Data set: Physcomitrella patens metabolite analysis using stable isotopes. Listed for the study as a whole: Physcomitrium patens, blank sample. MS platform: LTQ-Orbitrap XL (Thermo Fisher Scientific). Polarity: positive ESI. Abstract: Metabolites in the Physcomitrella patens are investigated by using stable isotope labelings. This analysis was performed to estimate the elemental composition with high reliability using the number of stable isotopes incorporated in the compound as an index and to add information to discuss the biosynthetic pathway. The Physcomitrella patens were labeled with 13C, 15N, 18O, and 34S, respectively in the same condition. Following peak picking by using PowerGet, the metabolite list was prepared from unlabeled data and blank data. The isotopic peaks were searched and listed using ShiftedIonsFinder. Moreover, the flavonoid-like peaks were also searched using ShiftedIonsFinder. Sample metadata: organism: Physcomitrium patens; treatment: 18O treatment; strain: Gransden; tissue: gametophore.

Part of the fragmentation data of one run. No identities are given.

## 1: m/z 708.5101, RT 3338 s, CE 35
607.4178=6,
608.2824=10,
663.2792=35,
664.3065=100

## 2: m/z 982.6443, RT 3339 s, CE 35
337.3767=32,
361.4373=3,
549.5562=4,
623.4312=20,
641.4357=100,
767.3351=2,
785.3170=12,
803.2806=3

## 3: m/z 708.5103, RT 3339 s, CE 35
607.3311=11,
663.2688=100

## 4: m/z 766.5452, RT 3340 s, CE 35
337.3831=13,
482.4336=7,
502.3851=4,
569.4847=21,
586.9650=16,
587.6254=100,
721.2498=5,
731.0161=6,
747.7379=10,
748.6945=4

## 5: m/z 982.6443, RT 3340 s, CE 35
337.3394=69,
373.1060=23,
429.8987=29,
482.5886=23,
623.9316=27,
624.6210=83,
641.4362=100,
642.2683=38,
642.8830=39,
786.4780=38

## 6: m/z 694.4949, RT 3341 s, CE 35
607.3583=5,
663.3221=100

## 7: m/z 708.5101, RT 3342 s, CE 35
607.3061=10,
663.2845=100,
664.4175=15

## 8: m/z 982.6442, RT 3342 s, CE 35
337.0824=33,
449.0557=9,
526.5538=10,
541.4149=12,
565.4060=14,
623.4344=40,
641.5721=100,
670.7937=18,
785.4414=10,
901.4587=9

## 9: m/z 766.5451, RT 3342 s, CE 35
337.2747=7,
484.4191=3,
495.1877=4,
500.5671=3,
502.5426=3,
569.4992=13,
587.4745=100,
731.4217=7,
748.1077=5,
748.9532=3

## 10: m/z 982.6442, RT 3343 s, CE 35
461.6707=23,
489.4413=21,
503.1967=20,
543.9876=32,
641.3030=70,
642.2514=100,
661.4896=29,
786.3923=19,
916.5980=19,
951.4431=29

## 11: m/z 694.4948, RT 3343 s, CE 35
607.3310=5,
663.2518=100

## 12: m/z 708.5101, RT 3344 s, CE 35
607.3047=10,
608.3439=3,
663.2848=100,
664.3499=31

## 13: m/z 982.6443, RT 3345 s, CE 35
337.3516=29,
339.2535=9,
375.0222=9,
623.1991=13,
637.2287=10,
641.3135=100,
701.1561=10,
785.1512=9,
870.8269=10,
964.3506=9

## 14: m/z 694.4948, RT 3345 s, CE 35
607.3737=5,
663.2830=100

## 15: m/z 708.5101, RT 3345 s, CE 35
607.3177=5,
608.2762=10,
663.3074=48,
664.3271=100

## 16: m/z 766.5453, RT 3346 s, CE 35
309.3198=5,
482.3982=6,
484.3644=11,
500.4689=9,
502.4686=5,
569.4898=13,
586.8555=15,
587.5742=100,
685.4611=7,
731.3369=6

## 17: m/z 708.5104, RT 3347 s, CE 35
607.3104=10,
608.3896=4,
663.3284=100,
664.4044=31

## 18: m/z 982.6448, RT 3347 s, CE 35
337.1914=24,
472.4238=8,
513.2482=10,
557.5239=8,
641.3323=100,
702.2440=10,
749.3192=15,
785.4111=21,
819.3986=8,
921.8466=8

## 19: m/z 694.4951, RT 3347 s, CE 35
607.3451=5,
663.3040=100

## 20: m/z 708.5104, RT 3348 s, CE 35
607.2624=4,
608.2930=11,
663.4426=43,
664.3200=100

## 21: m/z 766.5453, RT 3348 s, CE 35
477.4098=3,
482.4388=6,
484.5087=5,
496.4522=4,
500.5539=11,
569.4329=11,
587.4730=100,
717.0671=3,
731.1349=11,
748.6296=8

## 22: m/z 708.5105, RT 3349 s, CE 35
607.2946=11,
663.2795=100,
664.3345=18

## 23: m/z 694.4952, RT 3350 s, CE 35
607.2873=5,
663.2736=100

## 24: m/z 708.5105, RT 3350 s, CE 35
607.4273=4,
608.3776=10,
663.4019=38,
664.3555=100

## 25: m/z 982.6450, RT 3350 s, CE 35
431.4422=14,
501.4592=20,
549.0619=14,
549.7003=23,
555.9297=14,
623.8074=31,
641.7244=100,
784.3029=21,
785.5450=24,
964.3738=82

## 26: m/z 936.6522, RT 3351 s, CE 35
341.1531=10,
355.1042=12,
370.8841=8,
428.9587=22,
445.0603=6,
497.3055=7,
521.4755=4,
659.3436=100,
683.4286=52,
777.6604=14

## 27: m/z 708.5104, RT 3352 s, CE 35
607.2847=10,
608.3003=2,
663.2829=100,
664.3513=22

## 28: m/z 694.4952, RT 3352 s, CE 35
607.3621=5,
663.2602=100

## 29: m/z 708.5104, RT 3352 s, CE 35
607.3046=10,
608.3077=5,
663.3483=100,
664.3367=43

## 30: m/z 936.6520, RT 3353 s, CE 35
325.1683=5,
341.1409=10,
355.0555=10,
371.0286=7,
429.0814=23,
445.0011=8,
497.4297=6,
659.3775=100,
683.3553=53,
777.5872=6

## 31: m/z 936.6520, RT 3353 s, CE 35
313.2083=53,
314.0045=47,
315.3759=55,
339.4018=100,
576.5851=71,
577.3982=91,
594.4830=59,
595.3902=53,
639.2410=60,
713.5469=77

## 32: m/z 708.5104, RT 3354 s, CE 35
607.2674=10,
608.3923=3,
663.3387=100,
664.4245=27

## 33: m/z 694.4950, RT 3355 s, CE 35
607.2892=5,
663.2621=100

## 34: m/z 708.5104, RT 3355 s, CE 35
607.2646=7,
608.3912=12,
663.4112=61,
664.3077=100

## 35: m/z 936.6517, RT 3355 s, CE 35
325.0909=5,
341.1378=9,
355.1448=9,
371.1931=10,
429.1356=19,
444.9531=7,
497.3441=7,
659.4133=100,
683.3862=51,
777.5170=12

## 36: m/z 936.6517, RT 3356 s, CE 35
313.3013=57,
314.2062=100,
576.5351=30,
577.6838=46,
578.7505=78,
593.0476=38,
640.4333=22,
837.8314=45,
841.0194=38,
869.4687=28

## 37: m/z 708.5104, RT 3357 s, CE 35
607.3010=10,
663.3054=100,
664.3167=13

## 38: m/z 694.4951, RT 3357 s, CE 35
607.3030=5,
663.3095=100

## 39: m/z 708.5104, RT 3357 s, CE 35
607.3548=6,
608.3931=12,
663.4849=66,
664.3602=100

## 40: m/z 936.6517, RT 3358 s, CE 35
280.9507=5,
341.0148=9,
355.0724=15,
371.0441=7,
429.0516=27,
497.3787=8,
518.8909=6,
659.4242=100,
683.4224=49,
777.5172=9

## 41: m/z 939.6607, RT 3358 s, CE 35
355.1907=6,
405.2336=5,
428.8735=5,
497.4247=9,
659.3953=100,
660.4478=39,
683.3576=55,
684.3995=22,
777.7586=8,
778.7165=5

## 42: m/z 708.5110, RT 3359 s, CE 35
607.2359=9,
663.2822=100,
664.3381=14

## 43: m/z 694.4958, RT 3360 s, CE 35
607.2950=5,
663.3254=100

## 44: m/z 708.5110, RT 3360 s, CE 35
607.3180=10,
608.2941=6,
663.2714=100,
664.3171=52

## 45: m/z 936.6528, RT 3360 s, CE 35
341.1026=12,
355.1193=15,
371.1426=10,
428.9897=19,
444.9901=6,
497.4159=6,
521.5171=6,
659.3964=100,
683.4282=53,
777.4999=8

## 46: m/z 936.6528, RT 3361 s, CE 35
313.2649=39,
338.4034=33,
458.3505=52,
577.7870=42,
594.3680=59,
595.6746=39,
657.4868=63,
658.9876=43,
918.6635=51,
919.5863=100

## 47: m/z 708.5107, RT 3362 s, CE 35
607.3108=10,
608.3095=3,
663.3223=100,
664.3610=25

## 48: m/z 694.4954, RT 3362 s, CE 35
607.3995=5,
663.2682=100

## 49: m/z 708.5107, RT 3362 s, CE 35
607.2764=6,
608.3605=11,
663.3906=72,
664.3133=100

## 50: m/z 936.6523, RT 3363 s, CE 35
341.0664=10,
355.1652=10,
370.9374=8,
429.0231=19,
444.8587=6,
497.3983=6,
521.2749=4,
659.4536=100,
683.3324=64,
777.4284=9

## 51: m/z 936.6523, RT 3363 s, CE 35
338.1325=33,
577.4908=55,
578.5283=100,
657.2541=29,
658.1702=72,
685.1568=26,
757.1842=47,
817.8254=57,
837.6445=25,
918.6242=79

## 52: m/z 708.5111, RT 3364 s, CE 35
607.2955=10,
608.4100=3,
663.3802=100,
664.3147=26

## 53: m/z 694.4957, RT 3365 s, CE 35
607.2639=6,
663.2840=100

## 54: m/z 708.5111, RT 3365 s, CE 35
607.2981=7,
608.2982=11,
663.3350=60,
664.2742=100

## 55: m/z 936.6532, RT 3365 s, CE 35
341.1356=11,
355.0932=14,
370.8463=11,
429.1328=23,
444.8342=7,
497.2703=5,
521.3975=7,
659.4097=100,
683.4727=66,
777.4993=10

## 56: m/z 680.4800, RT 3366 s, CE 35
327.3533=7,
593.1806=5,
599.6331=7,
617.3535=9,
631.5571=6,
635.2151=6,
649.0301=14,
661.5761=5,
662.5364=24,
663.2447=100

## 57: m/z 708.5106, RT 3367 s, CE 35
607.3029=10,
608.4163=3,
663.3268=100,
664.3336=25

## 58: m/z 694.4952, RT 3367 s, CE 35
607.2885=4,
663.3135=100

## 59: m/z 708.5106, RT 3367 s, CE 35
607.2893=9,
608.3990=11,
663.3384=88,
664.3170=100

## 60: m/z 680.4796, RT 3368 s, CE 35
210.1772=2,
371.3900=3,
613.4789=2,
617.0054=8,
630.2621=3,
631.4311=6,
648.2000=4,
649.2971=7,
662.0628=13,
663.3493=100
